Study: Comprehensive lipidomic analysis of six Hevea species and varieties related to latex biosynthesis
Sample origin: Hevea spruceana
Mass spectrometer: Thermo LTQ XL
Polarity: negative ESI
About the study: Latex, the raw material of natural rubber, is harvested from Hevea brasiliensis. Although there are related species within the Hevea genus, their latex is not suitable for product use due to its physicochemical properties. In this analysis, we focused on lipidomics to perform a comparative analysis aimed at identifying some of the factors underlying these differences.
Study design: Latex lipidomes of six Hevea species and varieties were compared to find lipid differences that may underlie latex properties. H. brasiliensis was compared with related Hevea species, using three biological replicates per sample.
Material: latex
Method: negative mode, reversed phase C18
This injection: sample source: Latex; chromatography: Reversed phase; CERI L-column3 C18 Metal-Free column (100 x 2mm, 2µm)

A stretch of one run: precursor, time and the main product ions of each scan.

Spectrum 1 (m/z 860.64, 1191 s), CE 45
intense (30-100%): m/z 109.80, 117.56, 121.13, 126.72, 152.90, 188.38, 197.09, 206.94, 209.42, 235.32, 319.88, 383.53, 638.72

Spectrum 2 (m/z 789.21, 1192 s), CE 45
intense (30-100%): m/z 789.21
moderate (5-30%): m/z 103.28, 110.47, 120.14, 121.81, 186.89, 202.81, 212.83, 390.90, 421.67, 453.94, 485.54, 523.92, 606.56

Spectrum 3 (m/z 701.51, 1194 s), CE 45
intense (30-100%): m/z 162.37, 183.90, 216.38, 228.73, 248.20, 288.35, 290.17, 303.44, 348.06, 491.50, 578.78, 589.20, 649.54, 701.52

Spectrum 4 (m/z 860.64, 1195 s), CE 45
intense (30-100%): m/z 130.77, 149.86, 159.33, 180.61, 242.42, 348.14, 481.30, 492.45, 626.82, 676.65, 707.95, 721.96

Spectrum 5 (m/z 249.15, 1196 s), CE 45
intense (30-100%): m/z 115.97, 117.21, 117.84, 129.11, 147.09, 152.77, 159.02, 165.33, 175.60, 183.84

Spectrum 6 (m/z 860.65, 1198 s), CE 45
intense (30-100%): m/z 107.64, 149.05, 173.99, 192.54, 203.27, 348.51, 361.83, 382.21, 419.91, 419.99, 424.87, 498.25, 571.23, 856.49

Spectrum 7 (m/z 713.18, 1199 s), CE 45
intense (30-100%): m/z 713.18
moderate (5-30%): m/z 111.84, 161.03, 171.03, 200.62, 210.16, 264.18, 267.25, 359.70, 365.17, 415.75, 435.53, 487.79, 646.37

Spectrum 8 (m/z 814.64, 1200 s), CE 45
intense (30-100%): m/z 101.17, 109.52, 119.48, 128.82, 143.72, 165.25, 188.24, 307.19, 463.33, 467.09, 500.68, 554.00, 782.83, 814.64

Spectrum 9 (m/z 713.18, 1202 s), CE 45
intense (30-100%): m/z 333.77, 698.48, 713.18
moderate (5-30%): m/z 104.47, 123.60, 126.71, 128.02, 140.35, 188.07, 273.13, 273.87, 478.83, 491.57, 495.12

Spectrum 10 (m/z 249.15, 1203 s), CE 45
intense (30-100%): m/z 102.41, 104.29, 157.11, 242.66

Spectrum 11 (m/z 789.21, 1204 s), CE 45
intense (30-100%): m/z 789.21
moderate (5-30%): m/z 100.89, 124.55, 176.87, 205.81, 399.46, 407.23, 446.82, 468.39, 579.21, 631.44

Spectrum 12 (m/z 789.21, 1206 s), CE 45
intense (30-100%): m/z 789.21
moderate (5-30%): m/z 107.94, 108.03, 132.25, 132.35, 136.06, 182.57, 239.35, 286.61, 305.09, 345.94, 416.54, 420.57, 550.38

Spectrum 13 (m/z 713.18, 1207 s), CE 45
intense (30-100%): m/z 669.19, 670.19, 713.18
moderate (5-30%): m/z 117.95, 153.91, 159.60, 162.22, 169.90, 185.06, 189.12, 282.44, 347.53, 387.99, 556.24

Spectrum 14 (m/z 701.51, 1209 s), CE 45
intense (30-100%): m/z 121.08, 126.65, 136.92, 190.61, 219.79, 272.13, 277.41, 278.58, 303.22, 325.71, 379.16, 410.58, 535.29, 641.73

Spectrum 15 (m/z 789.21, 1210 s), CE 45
intense (30-100%): m/z 789.21
moderate (5-30%): m/z 109.86, 112.45, 120.14, 124.95, 233.33, 277.23, 282.42, 343.31, 371.83, 429.13, 444.09, 460.78, 546.38

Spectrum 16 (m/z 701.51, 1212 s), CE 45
intense (30-100%): m/z 108.35, 114.20, 116.80, 124.46, 152.16, 283.27, 296.24, 342.34, 382.11, 498.24, 538.27, 549.22, 551.55, 701.50

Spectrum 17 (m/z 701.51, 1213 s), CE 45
intense (30-100%): m/z 102.20, 105.75, 113.33, 116.00, 117.06, 120.77, 195.90, 313.31, 339.78, 387.17, 561.40, 701.51

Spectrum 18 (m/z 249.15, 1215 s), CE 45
intense (30-100%): m/z 103.79, 137.89, 157.51, 215.96, 222.65, 249.15
moderate (5-30%): m/z 102.66, 109.07, 118.94, 161.71

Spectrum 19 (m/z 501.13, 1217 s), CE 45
intense (30-100%): m/z 118.10, 196.18, 260.01, 273.13, 501.14
moderate (5-30%): m/z 100.80, 132.70, 133.15, 135.15, 217.63, 230.01, 295.56, 432.48, 498.12

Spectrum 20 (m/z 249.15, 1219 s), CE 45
intense (30-100%): m/z 127.86, 135.02, 159.43, 167.77, 215.20, 217.43, 242.67

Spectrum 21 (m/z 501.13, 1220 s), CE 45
intense (30-100%): m/z 107.59, 108.76, 152.32, 156.54, 173.85, 237.63, 238.04, 286.50, 343.37, 448.22, 457.24, 501.13

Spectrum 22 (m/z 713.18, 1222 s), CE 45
intense (30-100%): m/z 217.56, 669.19, 713.18
moderate (5-30%): m/z 123.46, 136.41, 143.40, 215.02, 218.79, 304.72, 372.13, 417.14, 552.49, 570.99, 704.42

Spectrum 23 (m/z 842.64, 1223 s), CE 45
intense (30-100%): m/z 179.23, 191.10, 199.96, 236.97, 286.09, 538.16

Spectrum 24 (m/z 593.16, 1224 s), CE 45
intense (30-100%): m/z 139.57, 164.41, 180.05, 199.64, 226.87, 236.43, 281.44, 296.90, 365.83, 588.09, 593.16
moderate (5-30%): m/z 237.16, 271.80, 580.04

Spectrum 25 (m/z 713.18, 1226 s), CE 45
intense (30-100%): m/z 321.03, 440.24, 669.21, 713.18
moderate (5-30%): m/z 154.82, 227.40, 251.32, 289.91, 302.60, 303.03, 364.23, 418.53, 567.61, 637.31

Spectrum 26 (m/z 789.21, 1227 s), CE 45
intense (30-100%): m/z 789.21
moderate (5-30%): m/z 110.26, 119.54, 143.05, 151.29, 194.42, 196.27, 217.92, 611.89, 642.05, 667.87, 698.87, 767.10

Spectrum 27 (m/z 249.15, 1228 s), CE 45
intense (30-100%): m/z 105.68, 117.15, 121.31, 130.12, 142.43, 142.55, 196.96, 227.60, 230.66

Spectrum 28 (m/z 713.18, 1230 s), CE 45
intense (30-100%): m/z 669.19, 713.18
moderate (5-30%): m/z 101.20, 112.62, 113.36, 116.12, 163.04, 188.10, 201.86, 225.38, 241.32, 255.51, 665.39

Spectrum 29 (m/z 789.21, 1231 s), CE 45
intense (30-100%): m/z 789.21
moderate (5-30%): m/z 109.59, 109.91, 124.37, 126.87, 131.00, 201.55, 233.65, 279.59, 286.78, 352.82, 358.98, 529.21, 676.68

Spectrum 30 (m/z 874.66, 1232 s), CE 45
intense (30-100%): m/z 100.09, 108.95, 109.35, 110.72, 196.17, 215.47, 250.70, 253.42, 257.37, 386.86, 432.60, 675.01, 758.61, 866.22

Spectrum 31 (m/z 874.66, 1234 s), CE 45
intense (30-100%): m/z 100.67, 100.74, 110.25, 111.05, 127.05, 139.25, 139.83, 214.55, 274.32, 558.94, 714.84, 804.91

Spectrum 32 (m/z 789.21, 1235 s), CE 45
intense (30-100%): m/z 789.21
moderate (5-30%): m/z 129.88, 135.71, 139.68, 174.93, 204.07, 346.63, 358.39, 407.12, 542.41, 606.72, 630.62, 751.95, 781.35

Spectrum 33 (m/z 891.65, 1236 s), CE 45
intense (30-100%): m/z 121.61, 124.89, 161.72, 220.14, 252.62, 293.26, 312.67, 339.85, 361.26, 497.14, 704.66, 738.61

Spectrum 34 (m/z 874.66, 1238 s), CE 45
intense (30-100%): m/z 109.73, 111.55, 126.02, 128.53, 177.39, 182.79, 197.89, 231.28, 255.70, 268.28, 288.37, 421.85, 512.46, 647.00

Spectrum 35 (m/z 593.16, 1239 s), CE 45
intense (30-100%): m/z 138.50, 143.96, 170.19, 187.47, 202.47, 317.20, 336.20, 371.81, 373.71, 382.14, 409.25, 544.61, 583.36, 593.15

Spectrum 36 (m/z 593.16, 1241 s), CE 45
intense (30-100%): m/z 101.36, 593.16
moderate (5-30%): m/z 116.96, 134.10, 142.10, 164.15, 168.97, 178.93, 194.77, 257.65, 315.89, 347.81, 436.61, 565.85

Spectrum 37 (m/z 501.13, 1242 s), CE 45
intense (30-100%): m/z 168.60, 473.76, 501.13
moderate (5-30%): m/z 112.78, 118.45, 128.66, 133.43, 150.26, 169.52, 186.64, 323.50, 451.04

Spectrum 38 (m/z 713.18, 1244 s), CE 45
intense (30-100%): m/z 128.52, 179.11, 194.03, 208.59, 344.07, 670.16, 713.18
moderate (5-30%): m/z 127.95, 165.45, 178.84, 210.84, 212.92, 511.66, 514.34

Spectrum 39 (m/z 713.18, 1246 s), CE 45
intense (30-100%): m/z 713.18
moderate (5-30%): m/z 108.44, 110.28, 127.60, 144.08, 196.59, 286.33, 316.17, 331.42, 492.65, 534.18, 538.89, 709.28

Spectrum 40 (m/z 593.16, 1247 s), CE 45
intense (30-100%): m/z 593.16
moderate (5-30%): m/z 102.27, 134.57, 137.00, 157.74, 168.43, 189.07, 199.41, 201.22, 276.25, 296.70, 315.43, 329.03, 356.35

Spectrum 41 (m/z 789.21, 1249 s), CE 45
intense (30-100%): m/z 789.21
moderate (5-30%): m/z 126.83, 175.39, 201.48, 217.10, 238.75, 258.99, 265.01, 359.10, 393.54, 545.89, 565.17, 743.00, 772.24

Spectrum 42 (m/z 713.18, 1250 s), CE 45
intense (30-100%): m/z 666.15, 713.18
moderate (5-30%): m/z 104.38, 110.08, 162.29, 243.97, 281.56, 313.60, 442.85, 524.92, 669.19

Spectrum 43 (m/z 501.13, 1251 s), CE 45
intense (30-100%): m/z 501.13
moderate (5-30%): m/z 101.04, 108.11, 127.65, 132.49, 134.62, 136.34, 169.31, 170.32, 189.87, 230.29, 239.44, 269.59, 398.51

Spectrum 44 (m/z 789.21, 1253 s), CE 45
intense (30-100%): m/z 789.21
moderate (5-30%): m/z 110.57, 110.84, 115.23, 116.80, 123.44, 134.02, 140.47, 218.27, 290.93, 395.46, 571.39, 583.82, 687.06

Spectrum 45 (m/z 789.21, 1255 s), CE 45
intense (30-100%): m/z 789.21
moderate (5-30%): m/z 104.07, 124.02, 140.08, 149.74, 169.26, 221.26, 235.79, 270.00, 287.92, 348.40, 442.03, 496.56, 504.85

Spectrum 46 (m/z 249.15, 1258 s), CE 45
intense (30-100%): m/z 101.65, 109.65, 125.62, 133.70, 134.41, 138.18, 145.24, 146.04, 171.08, 206.69

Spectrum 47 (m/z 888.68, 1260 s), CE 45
intense (30-100%): m/z 101.32, 154.15, 254.14, 261.70, 277.22, 304.93, 320.67, 357.77, 413.19, 438.16, 492.18, 582.02, 593.82, 669.04

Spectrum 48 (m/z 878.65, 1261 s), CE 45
intense (30-100%): m/z 131.77, 170.50, 238.01, 264.84, 273.80, 303.43, 542.48, 878.64
moderate (5-30%): m/z 207.51

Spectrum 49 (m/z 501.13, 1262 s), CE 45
intense (30-100%): m/z 177.40, 233.86, 501.13
moderate (5-30%): m/z 103.58, 104.89, 120.71, 120.74, 131.05, 160.83, 193.41, 197.89, 205.83, 268.54, 289.62

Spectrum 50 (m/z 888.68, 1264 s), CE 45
intense (30-100%): m/z 143.74, 187.94, 189.76, 270.24, 318.02, 322.88, 334.58, 348.11, 377.59, 425.77, 560.18, 596.50, 697.18, 822.62

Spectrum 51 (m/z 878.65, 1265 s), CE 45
intense (30-100%): m/z 116.87, 119.57, 134.99, 147.68, 200.52, 236.06, 238.09, 254.38, 268.25, 293.48, 328.91, 723.59, 842.67, 878.65

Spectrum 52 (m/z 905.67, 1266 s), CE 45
intense (30-100%): m/z 104.51, 112.48, 116.83, 117.38, 124.37, 129.91, 216.10, 300.74, 358.48, 420.51, 426.55, 638.03, 643.64, 905.66

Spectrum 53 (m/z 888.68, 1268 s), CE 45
intense (30-100%): m/z 102.97, 111.86, 114.98, 115.04, 119.03, 164.21, 174.95, 204.21, 269.23, 313.73, 346.28, 510.84, 735.81, 842.67

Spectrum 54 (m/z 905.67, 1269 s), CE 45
intense (30-100%): m/z 105.46, 106.81, 120.33, 140.82, 142.12, 175.71, 176.09, 204.10, 310.86, 325.37, 745.01, 854.37

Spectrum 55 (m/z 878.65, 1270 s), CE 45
intense (30-100%): m/z 151.84, 153.77, 163.72, 178.24, 193.51, 202.05, 241.79, 245.00, 257.84, 629.95, 644.91, 782.88, 842.66, 878.64

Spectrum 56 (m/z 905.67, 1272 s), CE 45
intense (30-100%): m/z 108.69, 126.83, 152.20, 182.59, 242.84, 249.74, 266.01, 290.57, 298.16, 334.41, 466.17, 600.83, 879.41, 905.69

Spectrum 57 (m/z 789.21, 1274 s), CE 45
intense (30-100%): m/z 789.21
moderate (5-30%): m/z 115.65, 123.49, 123.61, 136.51, 171.80, 216.67, 218.15, 249.82, 289.47, 305.88, 312.19, 345.04, 478.86

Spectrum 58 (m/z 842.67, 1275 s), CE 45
intense (30-100%): m/z 104.23, 112.75, 143.65, 146.52, 192.72, 247.57, 262.09, 610.92, 644.73, 842.67
moderate (5-30%): m/z 124.52

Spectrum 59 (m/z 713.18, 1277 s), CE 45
intense (30-100%): m/z 669.19, 713.18
moderate (5-30%): m/z 101.28, 110.69, 112.85, 118.15, 119.03, 131.80, 168.26, 272.87, 444.73

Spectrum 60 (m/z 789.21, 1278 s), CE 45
intense (30-100%): m/z 789.21
moderate (5-30%): m/z 129.09, 183.54, 183.73, 205.39, 221.52, 251.58, 295.50, 298.03, 342.90, 389.42, 472.87, 584.88, 633.14
